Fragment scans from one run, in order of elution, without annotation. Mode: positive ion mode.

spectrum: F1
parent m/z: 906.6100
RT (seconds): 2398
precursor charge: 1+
#mz	Rel. Int.
308.149	4.9
535.290	6.0
590.172	14.5
606.514	4.9
621.540	15.5
623.563	100.0
683.353	4.1
776.645	8.4
784.814	8.1
850.310	11.3
855.450	9.1
870.944	5.5
888.509	25.0
889.816	8.5

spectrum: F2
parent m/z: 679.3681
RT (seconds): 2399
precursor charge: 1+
#mz	Rel. Int.
184.100	73.8
311.269	23.7
396.243	27.4
461.316	26.3
467.478	27.2
535.438	20.7
584.059	23.6
595.471	26.8
603.460	34.1
621.444	29.4
623.449	34.8
661.581	100.0
662.542	55.8
671.059	25.5

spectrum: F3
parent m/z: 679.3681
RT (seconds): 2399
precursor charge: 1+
#mz	Rel. Int.
184.065	100.0
275.346	21.6
291.065	24.5
396.307	18.7
410.350	22.4
465.382	26.3
491.255	38.0
515.511	51.8
531.701	26.7
619.555	22.5
621.563	25.3
623.314	18.3
661.402	74.7
662.191	64.8

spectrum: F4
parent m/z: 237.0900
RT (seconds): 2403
#mz	Rel. Int.
116.969	67.9
134.980	11.6
195.038	100.0

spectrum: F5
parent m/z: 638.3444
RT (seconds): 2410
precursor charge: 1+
#mz	Rel. Int.
337.027	5.1
393.089	12.0
394.093	9.9
525.184	10.1
526.187	29.3
581.246	17.4
582.250	100.0

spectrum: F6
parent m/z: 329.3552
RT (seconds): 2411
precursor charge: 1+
#mz	Rel. Int.
98.985	100.0
116.969	6.2
174.993	11.6
176.990	5.9
195.038	38.4
255.120	4.2
268.265	32.1
284.296	4.0

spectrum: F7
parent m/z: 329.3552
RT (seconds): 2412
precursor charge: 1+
#mz	Rel. Int.
175.013	8.0
176.978	9.4
195.083	5.4
250.918	48.6
252.991	100.0
254.061	4.8
255.275	5.0
268.332	16.1
273.256	7.8
311.251	36.9
320.744	4.8

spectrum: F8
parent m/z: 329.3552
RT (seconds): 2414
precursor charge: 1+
#mz	Rel. Int.
175.009	10.3
177.139	13.5
189.165	4.1
245.209	6.2
251.057	55.0
252.980	100.0
254.083	5.5
255.243	8.2
256.226	4.4
273.260	11.0
311.165	47.3
312.301	7.8
320.279	6.3

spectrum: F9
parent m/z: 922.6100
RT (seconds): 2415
#mz	Rel. Int.
284.314	7.7
505.523	5.8
507.516	6.7
636.450	6.9
637.459	40.8
638.441	88.9
639.401	100.0
664.289	7.4
694.379	4.8
792.869	6.0
815.555	5.5
873.449	6.5
904.979	14.3
922.620	8.0

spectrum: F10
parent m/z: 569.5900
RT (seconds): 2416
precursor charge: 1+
#mz	Rel. Int.
284.273	57.5
285.282	100.0
286.284	51.4

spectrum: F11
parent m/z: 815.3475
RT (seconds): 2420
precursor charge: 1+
#mz	Rel. Int.
184.042	29.9
194.976	100.0
377.857	5.1
532.281	5.6
597.519	4.7
609.348	9.3
629.763	9.5
630.711	37.1
673.369	6.6
717.629	5.3
780.575	8.0
796.747	8.3
797.589	14.0
798.645	9.7

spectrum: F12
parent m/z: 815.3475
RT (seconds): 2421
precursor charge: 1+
#mz	Rel. Int.
184.047	35.6
194.980	100.0
531.376	6.2
532.344	8.0
609.273	7.9
629.928	6.8
630.607	19.2
686.581	7.7
759.408	10.3
780.546	6.5
785.499	5.6
796.876	23.8
797.704	17.6
798.592	9.9

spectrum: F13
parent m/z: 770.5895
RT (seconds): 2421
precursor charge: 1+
#mz	Rel. Int.
184.075	100.0
185.077	4.0
311.302	4.7
319.113	4.4
375.174	50.1
431.236	26.5
629.549	16.1

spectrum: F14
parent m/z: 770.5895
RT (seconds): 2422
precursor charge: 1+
#mz	Rel. Int.
375.263	8.1
431.206	19.5
487.298	100.0
628.644	6.0
629.634	31.5

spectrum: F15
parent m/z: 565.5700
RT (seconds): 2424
#mz	Rel. Int.
271.182	9.0
281.315	4.3
282.228	67.2
284.252	40.2
309.286	4.8
335.130	11.8
453.142	7.8
509.165	100.0

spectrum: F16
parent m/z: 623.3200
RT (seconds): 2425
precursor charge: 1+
#mz	Rel. Int.
147.118	3.2
148.121	1.2
189.165	1.2
244.999	2.5
295.112	1.3
296.115	1.3
321.030	1.0
377.095	2.0
378.097	2.2
433.158	10.4
434.161	20.3
435.163	10.2
566.253	0.9
623.322	100.0

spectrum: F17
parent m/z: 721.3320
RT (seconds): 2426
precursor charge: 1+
#mz	Rel. Int.
173.098	16.7
184.075	100.0
185.078	14.9
201.093	17.8
223.054	7.0
233.154	6.3
279.116	16.1
313.085	16.6
369.149	16.0
471.173	53.0
577.186	6.2
609.206	6.2
633.247	11.2
665.271	20.3

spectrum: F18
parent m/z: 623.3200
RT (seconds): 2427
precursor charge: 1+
#mz	Rel. Int.
336.223	4.6
337.267	4.1
352.210	4.0
377.109	5.6
378.131	5.8
417.194	13.6
433.176	36.4
434.198	52.8
435.193	16.0
510.212	16.0
511.240	17.8
566.347	21.2
567.270	48.3
623.312	100.0

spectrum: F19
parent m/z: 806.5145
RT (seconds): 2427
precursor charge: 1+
#mz	Rel. Int.
152.008	6.1
184.075	35.0
219.176	4.6
241.159	4.0
370.177	21.7
588.345	15.8
806.514	100.0

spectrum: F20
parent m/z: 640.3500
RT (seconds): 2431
#mz	Rel. Int.
137.891	5.2
151.945	6.1
264.830	5.9
284.294	5.7
381.227	5.4
387.195	9.4
388.199	11.1
433.158	8.6
434.163	12.0
527.185	11.5
528.192	16.7
570.240	5.7
583.253	37.4
584.256	100.0

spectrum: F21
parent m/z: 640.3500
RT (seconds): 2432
#mz	Rel. Int.
387.007	5.2
388.241	5.2
433.117	11.6
434.062	7.7
577.571	5.1
582.585	8.8
583.343	26.1
584.282	100.0
585.287	5.9
622.483	14.2
623.388	66.7
624.158	5.7
631.262	8.1

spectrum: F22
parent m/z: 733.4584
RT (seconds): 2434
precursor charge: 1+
#mz	Rel. Int.
184.019	100.0
185.051	16.9
450.423	4.9
592.569	10.3
604.231	5.7
660.431	7.7
676.243	6.2
677.381	8.4
715.724	6.5
716.637	11.2
724.387	5.0

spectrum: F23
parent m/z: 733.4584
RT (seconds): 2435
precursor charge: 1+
#mz	Rel. Int.
184.014	100.0
185.099	16.1
450.395	4.4
592.613	8.4
604.394	10.2
659.065	4.3
677.449	6.7
716.535	14.3

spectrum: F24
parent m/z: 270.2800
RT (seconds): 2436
#mz	Rel. Int.
133.036	4.3
158.077	100.0
158.965	8.3
172.108	4.8
210.188	14.3
215.226	5.4
228.157	8.8
234.279	21.1
238.232	6.5
252.110	28.7
253.178	30.5

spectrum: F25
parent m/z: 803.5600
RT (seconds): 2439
#mz	Rel. Int.
203.176	11.2
204.130	8.7
219.136	100.0
220.147	98.2
221.195	29.4
233.237	13.0
357.655	8.8
407.011	9.0
503.005	13.5
561.295	8.0
619.146	13.8
730.508	13.8
785.585	10.7
786.642	60.4

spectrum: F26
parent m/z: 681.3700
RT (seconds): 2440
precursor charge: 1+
#mz	Rel. Int.
397.297	35.8
398.327	35.0
443.239	20.8
491.560	16.8
552.375	23.1
569.130	19.1
597.767	19.1
621.383	51.1
622.346	100.0
625.264	16.9
636.502	39.5
663.322	36.8
664.646	15.6
672.450	22.9

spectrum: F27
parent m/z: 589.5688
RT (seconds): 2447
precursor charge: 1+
#mz	Rel. Int.
306.231	100.0
306.832	4.5
571.401	7.4
572.430	6.7
580.683	4.9

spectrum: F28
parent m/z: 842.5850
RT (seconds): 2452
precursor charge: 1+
#mz	Rel. Int.
311.283	100.0
416.326	10.0
431.159	8.9
498.233	11.6
559.438	15.0
608.387	34.0
651.528	25.6
652.457	14.4
787.506	9.6
804.921	12.8
807.832	8.6
824.536	19.8
825.662	17.9
826.559	9.2

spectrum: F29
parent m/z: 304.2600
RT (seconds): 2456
#mz	Rel. Int.
92.056	25.9
95.093	21.2
158.183	15.2
183.122	23.9
192.145	10.7
207.175	45.3
214.867	9.4
222.946	13.2
258.085	9.8
268.240	34.7
275.235	9.2
276.287	22.5
286.319	100.0
287.216	38.5

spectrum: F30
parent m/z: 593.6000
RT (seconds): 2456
#mz	Rel. Int.
102.068	17.3
117.091	9.1
124.082	6.7
131.072	4.5
133.087	100.0
146.095	4.5
155.101	4.5
177.114	39.5
199.126	4.9
221.140	11.6
309.328	10.3
310.312	16.6
327.340	12.8
541.142	4.0

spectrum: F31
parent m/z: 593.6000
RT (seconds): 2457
#mz	Rel. Int.
284.216	12.6
310.282	26.3
458.872	8.9
585.071	100.0

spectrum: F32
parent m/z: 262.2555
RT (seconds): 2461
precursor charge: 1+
#mz	Rel. Int.
133.031	13.0
138.896	20.9
152.118	33.8
181.070	19.2
216.186	37.2
221.059	55.5
244.203	83.5
245.159	100.0

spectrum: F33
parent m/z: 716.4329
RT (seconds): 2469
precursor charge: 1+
#mz	Rel. Int.
191.097	9.9
207.142	56.8
220.226	6.5
285.146	7.9
398.235	5.5
410.188	100.0
508.468	12.0
548.154	52.9
575.604	42.8
604.395	29.7
660.365	54.5
681.504	6.5
698.595	8.6
699.573	10.8

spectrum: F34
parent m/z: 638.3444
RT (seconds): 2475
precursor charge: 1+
#mz	Rel. Int.
337.026	4.5
393.089	10.1
394.093	5.5
525.185	7.6
526.187	27.1
581.246	12.4
582.250	100.0

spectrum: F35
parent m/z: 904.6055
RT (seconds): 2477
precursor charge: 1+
#mz	Rel. Int.
265.201	6.5
353.005	7.9
385.379	10.0
457.333	5.6
591.380	8.7
603.877	5.6
623.604	13.6
635.467	11.3
799.792	10.9
840.796	9.6
875.119	7.1
887.000	29.8
887.760	100.0
888.644	11.2

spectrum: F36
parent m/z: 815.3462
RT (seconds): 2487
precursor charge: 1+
#mz	Rel. Int.
117.056	50.8
161.082	4.6
184.075	6.4
311.297	100.0
312.301	21.9

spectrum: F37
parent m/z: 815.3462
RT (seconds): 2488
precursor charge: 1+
#mz	Rel. Int.
195.050	32.5
311.282	100.0
312.362	22.7
355.393	4.4
797.561	10.5

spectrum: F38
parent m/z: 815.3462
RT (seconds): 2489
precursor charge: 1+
#mz	Rel. Int.
194.929	32.9
311.255	100.0
312.258	25.6
443.417	4.1
797.591	7.0

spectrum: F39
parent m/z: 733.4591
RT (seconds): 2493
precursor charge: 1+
#mz	Rel. Int.
184.058	67.1
184.959	8.5
592.639	21.8
604.191	68.7
642.279	11.5
659.428	9.8
660.419	32.7
675.400	8.6
698.398	54.2
701.359	6.8
715.791	18.1
716.421	100.0
717.068	9.4
725.443	8.3

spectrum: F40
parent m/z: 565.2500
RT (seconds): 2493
#mz	Rel. Int.
215.104	4.5
271.164	10.6
279.055	5.8
335.134	15.5
453.120	7.7
509.159	100.0

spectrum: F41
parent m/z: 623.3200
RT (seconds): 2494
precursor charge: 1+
#mz	Rel. Int.
147.118	4.0
148.121	1.9
189.165	1.3
244.999	3.2
295.112	1.5
296.115	1.5
321.031	1.3
377.095	1.8
378.098	2.9
379.099	1.1
433.158	12.6
434.161	23.8
435.163	13.0
623.322	100.0

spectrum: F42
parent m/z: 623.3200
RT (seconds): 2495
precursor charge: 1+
#mz	Rel. Int.
271.210	6.2
272.203	8.2
335.174	6.6
336.203	9.7
337.188	9.9
361.153	5.6
417.194	39.5
433.197	29.2
434.195	45.7
435.189	15.8
510.234	25.7
511.213	34.8
566.331	32.8
567.294	100.0

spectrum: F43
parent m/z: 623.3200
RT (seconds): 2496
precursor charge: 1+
#mz	Rel. Int.
242.140	5.5
271.191	6.9
272.223	7.5
336.157	9.4
337.151	7.5
361.213	5.7
417.150	44.1
433.170	33.2
434.168	51.4
435.166	15.2
510.214	25.6
511.230	36.5
566.281	32.3
567.280	100.0

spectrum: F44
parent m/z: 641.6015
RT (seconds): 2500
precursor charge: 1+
#mz	Rel. Int.
267.181	20.3
423.316	15.8
452.230	20.8
512.517	13.9
531.219	16.1
561.616	15.3
584.394	22.6
585.343	88.8
586.419	100.0
623.422	57.3
624.407	77.7
625.457	15.9
630.388	17.5
632.970	15.1

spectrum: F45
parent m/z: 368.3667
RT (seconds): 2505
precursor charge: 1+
#mz	Rel. Int.
147.183	8.9
152.144	8.7
172.053	6.4
186.173	6.3
228.067	11.0
239.047	6.8
256.136	11.0
297.288	30.4
324.402	17.6
327.087	23.0
332.407	19.2
341.198	7.6
350.266	100.0
351.267	55.9

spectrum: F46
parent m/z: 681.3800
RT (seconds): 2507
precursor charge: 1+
#mz	Rel. Int.
367.006	7.8
372.322	11.5
621.504	6.5
622.417	34.1
635.411	13.5
636.407	100.0
663.502	4.0

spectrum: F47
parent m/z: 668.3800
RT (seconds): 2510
#mz	Rel. Int.
336.183	4.8
510.193	9.9
511.194	16.3
566.253	4.8
567.258	16.3
622.317	11.1
623.322	100.0

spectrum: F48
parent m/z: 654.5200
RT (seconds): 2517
#mz	Rel. Int.
311.282	32.5
598.252	17.8
599.270	11.3
636.813	8.4
637.466	100.0

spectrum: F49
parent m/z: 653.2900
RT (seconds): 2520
#mz	Rel. Int.
329.100	7.7
353.190	23.5
354.193	28.2
355.196	6.2
385.163	4.3
409.067	6.3
540.237	5.6
541.161	27.6
595.297	5.7
596.302	54.2
597.226	100.0
653.295	98.3

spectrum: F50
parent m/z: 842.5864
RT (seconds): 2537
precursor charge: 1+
#mz	Rel. Int.
293.176	40.4
311.385	77.3
407.137	43.5
482.106	53.0
571.463	45.5
614.421	44.8
657.930	53.6
757.629	83.4
779.591	44.2
784.713	67.4
799.231	52.6
824.567	53.0
825.400	100.0
826.094	52.5

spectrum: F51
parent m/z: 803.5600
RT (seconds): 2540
#mz	Rel. Int.
203.169	6.9
204.155	7.5
219.242	100.0
220.128	91.8
221.215	25.6
413.295	26.0
561.404	5.3
721.505	6.6
729.345	9.0
730.430	17.9
743.291	6.1
784.405	6.9
785.834	23.3
786.650	64.1

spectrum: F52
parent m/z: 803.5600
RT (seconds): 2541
#mz	Rel. Int.
219.096	100.0
220.090	73.2
221.138	12.6
413.225	18.7
562.143	8.1
655.388	6.4
729.521	6.5
730.370	19.3
785.049	5.7
785.857	20.1
786.497	47.5
795.534	5.0

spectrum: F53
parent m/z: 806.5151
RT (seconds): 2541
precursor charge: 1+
#mz	Rel. Int.
152.008	4.9
184.075	9.3
219.176	3.5
241.158	3.1
370.176	17.5
588.345	12.9
806.513	100.0

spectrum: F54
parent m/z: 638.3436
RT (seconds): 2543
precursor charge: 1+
#mz	Rel. Int.
393.089	9.0
394.092	7.1
525.183	9.3
526.187	27.1
581.246	14.8
582.250	100.0

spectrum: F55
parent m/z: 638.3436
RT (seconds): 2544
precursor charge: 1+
#mz	Rel. Int.
581.371	19.0
582.320	100.0
621.359	47.1

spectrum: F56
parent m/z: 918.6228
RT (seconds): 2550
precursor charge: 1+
#mz	Rel. Int.
327.045	4.8
348.918	6.4
356.394	4.0
441.424	7.2
455.281	4.4
612.933	4.4
621.420	100.0
637.409	38.9
642.794	4.1
693.935	14.8
833.600	9.4
874.473	4.4
900.643	20.8
918.625	18.3

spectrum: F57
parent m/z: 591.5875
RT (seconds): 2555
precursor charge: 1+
#mz	Rel. Int.
265.318	4.2
282.339	58.9
310.261	100.0
546.275	4.0
573.459	8.3
574.526	10.5

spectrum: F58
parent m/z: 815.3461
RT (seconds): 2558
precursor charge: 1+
#mz	Rel. Int.
116.969	34.5
184.075	36.5
195.038	100.0

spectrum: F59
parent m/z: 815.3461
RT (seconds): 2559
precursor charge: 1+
#mz	Rel. Int.
184.083	7.4
194.940	100.0
219.257	4.2
311.371	4.2
630.585	10.9
686.337	8.2
797.050	6.4
797.817	8.3
798.720	5.6

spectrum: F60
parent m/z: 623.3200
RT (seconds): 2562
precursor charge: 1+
#mz	Rel. Int.
147.118	3.7
148.121	2.2
189.165	1.3
244.999	3.1
295.112	1.4
296.116	1.5
321.031	1.2
377.094	2.3
378.097	3.0
379.099	1.0
433.158	11.6
434.161	22.4
435.163	11.8
623.322	100.0

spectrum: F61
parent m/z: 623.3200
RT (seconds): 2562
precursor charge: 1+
#mz	Rel. Int.
271.182	6.8
272.241	8.0
336.169	9.3
337.164	7.7
378.116	7.1
417.164	39.2
433.163	32.9
434.165	49.4
435.147	14.5
454.154	7.0
510.256	25.2
511.201	33.6
566.322	33.5
567.285	100.0

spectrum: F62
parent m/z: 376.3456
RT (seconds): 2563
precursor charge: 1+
#mz	Rel. Int.
91.055	39.4
117.011	15.1
147.022	17.3
151.018	10.3
163.018	11.8
175.017	14.4
223.055	9.8
239.047	16.1
244.999	39.3
263.049	21.4
264.053	40.5
319.115	8.2
320.115	37.7
321.031	100.0

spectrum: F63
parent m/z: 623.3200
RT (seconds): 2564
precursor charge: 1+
#mz	Rel. Int.
272.203	8.3
335.178	8.0
336.192	11.2
337.204	8.1
361.164	6.2
378.125	6.7
417.202	37.7
433.204	31.5
434.177	52.5
435.194	14.7
510.226	25.6
511.234	37.4
566.373	34.2
567.316	100.0

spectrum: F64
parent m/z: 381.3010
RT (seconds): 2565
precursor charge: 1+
#mz	Rel. Int.
116.075	5.3
177.160	6.0
179.205	7.8
209.162	5.4
251.174	6.9
261.243	10.9
283.305	11.3
309.312	16.7
321.324	5.6
327.353	9.4
335.348	8.2
345.184	25.3
349.285	11.9
363.389	100.0

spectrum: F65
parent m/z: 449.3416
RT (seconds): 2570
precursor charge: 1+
#mz	Rel. Int.
185.199	8.7
291.099	4.4
305.268	4.6
337.296	5.8
377.372	13.1
391.435	5.2
393.208	18.9
394.178	5.3
403.486	4.9
407.205	6.2
413.362	8.6
417.313	5.3
431.434	100.0
432.351	15.5

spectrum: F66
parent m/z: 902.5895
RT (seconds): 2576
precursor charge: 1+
#mz	Rel. Int.
504.477	20.4
510.331	29.0
574.957	20.9
597.063	14.4
601.638	13.9
602.756	16.8
603.511	52.5
621.403	31.0
780.526	14.9
782.416	17.3
794.947	31.4
840.867	31.2
873.365	17.1
902.585	100.0

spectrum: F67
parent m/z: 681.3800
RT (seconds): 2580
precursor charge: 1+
#mz	Rel. Int.
195.110	14.3
310.240	28.2
311.293	14.2
323.301	23.1
397.358	22.2
475.430	8.3
607.544	9.6
616.351	7.9
621.477	19.0
622.473	100.0
625.331	9.2
663.583	45.0
664.668	8.5
672.703	10.1

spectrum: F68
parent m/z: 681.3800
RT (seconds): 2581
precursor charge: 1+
#mz	Rel. Int.
195.047	11.0
311.200	20.2
322.098	7.9
323.398	21.0
475.189	8.0
535.444	9.5
620.781	9.8
621.641	20.2
622.378	100.0
635.503	9.9
646.543	8.7
649.664	9.7
663.705	19.3
664.702	9.2

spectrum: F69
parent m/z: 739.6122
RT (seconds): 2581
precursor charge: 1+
#mz	Rel. Int.
91.918	12.3
100.022	12.1
213.126	31.3
233.078	12.0
293.854	12.2
448.013	11.3
518.874	11.4
532.285	43.1
533.284	100.0
549.279	27.7
603.622	12.0
648.677	12.6
683.355	54.1
688.382	13.2

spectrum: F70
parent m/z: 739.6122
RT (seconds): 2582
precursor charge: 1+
#mz	Rel. Int.
507.289	11.2
522.282	8.0
532.466	47.0
533.346	100.0
534.181	11.5
549.202	45.8
550.484	11.4
598.322	6.6
652.489	10.3
682.405	23.1
683.390	75.1
684.356	25.2
709.245	12.3
721.551	17.6

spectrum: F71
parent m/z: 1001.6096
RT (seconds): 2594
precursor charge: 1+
#mz	Rel. Int.
255.271	16.4
474.943	17.2
482.474	19.8
518.526	13.6
557.482	16.6
638.942	13.3
643.417	100.0
693.212	16.4
702.519	20.6
722.072	14.7
724.053	18.3
760.621	19.4
837.479	13.6
984.325	18.9

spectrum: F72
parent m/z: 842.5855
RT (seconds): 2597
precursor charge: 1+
#mz	Rel. Int.
512.185	27.4
673.542	28.2
699.895	33.7
717.068	31.3
730.535	26.3
755.474	47.9
768.749	68.2
783.119	33.6
784.613	100.0
787.027	45.8
798.209	30.6
822.376	33.6
824.631	78.4
825.422	84.3

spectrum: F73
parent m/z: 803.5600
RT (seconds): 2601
#mz	Rel. Int.
203.075	7.5
219.114	100.0
220.103	83.7
221.180	35.1
413.349	47.4
562.241	18.1
677.567	13.6
698.460	9.6
729.483	15.2
730.490	14.1
743.600	8.5
745.559	8.0
785.874	28.3
786.519	36.1

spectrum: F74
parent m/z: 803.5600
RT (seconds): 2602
#mz	Rel. Int.
203.024	5.7
219.062	100.0
220.077	67.5
221.151	29.9
413.329	24.4
505.315	5.6
562.203	11.5
677.378	10.4
698.609	16.1
730.466	11.8
741.136	6.0
745.722	6.6
786.040	37.8
786.709	31.5

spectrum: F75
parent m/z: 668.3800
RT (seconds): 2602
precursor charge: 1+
#mz	Rel. Int.
279.117	4.3
280.120	5.2
336.183	5.3
510.193	17.6
511.195	27.4
567.258	12.4
622.318	10.9
623.322	100.0

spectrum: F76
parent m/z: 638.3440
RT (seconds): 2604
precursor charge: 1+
#mz	Rel. Int.
393.089	9.2
394.094	6.2
525.182	8.0
526.187	28.0
581.245	12.7
582.250	100.0

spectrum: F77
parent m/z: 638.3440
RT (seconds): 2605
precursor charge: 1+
#mz	Rel. Int.
581.339	16.4
582.302	100.0
621.336	47.8

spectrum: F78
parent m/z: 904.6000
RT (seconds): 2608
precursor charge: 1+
#mz	Rel. Int.
544.268	10.8
602.543	10.7
605.720	25.9
606.550	12.4
631.711	18.9
651.053	13.1
695.616	24.4
760.287	12.6
795.035	22.5
796.182	17.8
802.567	23.3
844.504	16.7
887.128	46.8
887.801	100.0

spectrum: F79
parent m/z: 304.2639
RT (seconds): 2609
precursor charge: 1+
#mz	Rel. Int.
91.055	4.9
304.264	100.0

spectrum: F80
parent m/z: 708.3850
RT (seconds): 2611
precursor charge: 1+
#mz	Rel. Int.
184.049	5.1
621.361	100.0
663.521	52.9
667.251	18.8
690.440	5.2
691.471	6.0

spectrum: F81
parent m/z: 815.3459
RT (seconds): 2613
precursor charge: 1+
#mz	Rel. Int.
116.969	31.2
184.075	82.5
185.079	8.0
195.037	100.0

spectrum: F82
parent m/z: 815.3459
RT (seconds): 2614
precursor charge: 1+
#mz	Rel. Int.
184.077	11.0
194.970	100.0
630.646	9.2
797.764	7.8

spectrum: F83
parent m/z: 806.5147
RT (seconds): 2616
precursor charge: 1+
#mz	Rel. Int.
152.008	68.6
184.075	35.4
219.176	53.6
241.158	43.8
370.177	100.0
588.346	37.0
806.514	96.2

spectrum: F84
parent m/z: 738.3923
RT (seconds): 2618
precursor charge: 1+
#mz	Rel. Int.
378.292	11.4
532.306	55.7
548.285	100.0
597.680	14.6
651.440	7.0
681.350	5.6
682.376	98.9
720.521	9.9

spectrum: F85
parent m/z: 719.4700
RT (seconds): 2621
#mz	Rel. Int.
184.075	100.0
185.079	12.5
191.144	12.2
192.148	7.0
578.526	4.4

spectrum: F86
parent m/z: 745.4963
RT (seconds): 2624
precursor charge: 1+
#mz	Rel. Int.
184.031	12.8
191.053	56.1
219.180	29.7
325.194	10.5
410.166	24.3
508.228	12.4
532.230	36.2
588.336	32.0
604.639	98.5
643.509	11.2
644.375	94.5
700.426	100.0
727.815	11.7
728.586	9.9

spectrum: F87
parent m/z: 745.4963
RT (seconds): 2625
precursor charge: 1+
#mz	Rel. Int.
184.106	9.6
191.115	53.3
219.119	28.9
410.180	44.7
508.351	10.3
532.259	26.8
588.441	36.0
603.749	9.8
604.619	98.7
644.377	87.1
699.592	10.9
700.447	100.0
728.461	13.4
745.491	11.7

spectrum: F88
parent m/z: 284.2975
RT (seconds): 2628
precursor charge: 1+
#mz	Rel. Int.
88.094	13.7
167.184	5.4
169.810	4.4
172.039	8.2
200.257	4.8
247.285	9.5
266.300	37.6
267.280	100.0

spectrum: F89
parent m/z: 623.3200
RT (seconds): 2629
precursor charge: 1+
#mz	Rel. Int.
147.118	3.7
148.121	1.9
189.165	1.1
190.169	1.1
244.999	3.0
295.112	1.2
296.115	1.4
377.094	2.7
378.097	3.0
379.100	1.0
433.157	14.1
434.160	24.1
435.163	12.0
623.322	100.0

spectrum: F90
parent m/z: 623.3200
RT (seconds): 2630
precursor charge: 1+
#mz	Rel. Int.
272.305	12.8
336.267	9.4
337.183	8.8
361.151	15.4
377.124	11.3
417.199	94.8
433.204	60.3
434.185	94.8
435.193	25.3
454.167	8.7
510.245	32.6
511.228	38.6
566.361	47.5
567.318	100.0

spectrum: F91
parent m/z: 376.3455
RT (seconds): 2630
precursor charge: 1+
#mz	Rel. Int.
91.055	34.2
117.011	8.8
147.021	15.0
151.016	10.8
163.017	10.3
175.017	15.4
181.027	12.2
223.052	10.4
239.048	12.1
244.999	29.0
263.049	8.5
264.053	24.8
320.115	33.1
321.031	100.0

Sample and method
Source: Mus musculus
MS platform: LTQ Orbitrap Velos
Preparation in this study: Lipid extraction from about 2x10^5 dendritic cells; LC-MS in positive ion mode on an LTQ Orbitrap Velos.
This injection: material: dendritic cells; time: 8 h; treatment: West Nile virus wild type (WNV-NY); method: lipidomics, positive mode, LTQ Orbitrap Velos
Project: Mouse dendritic cell lipidome response to wild-type West Nile virus (WNV-NY)
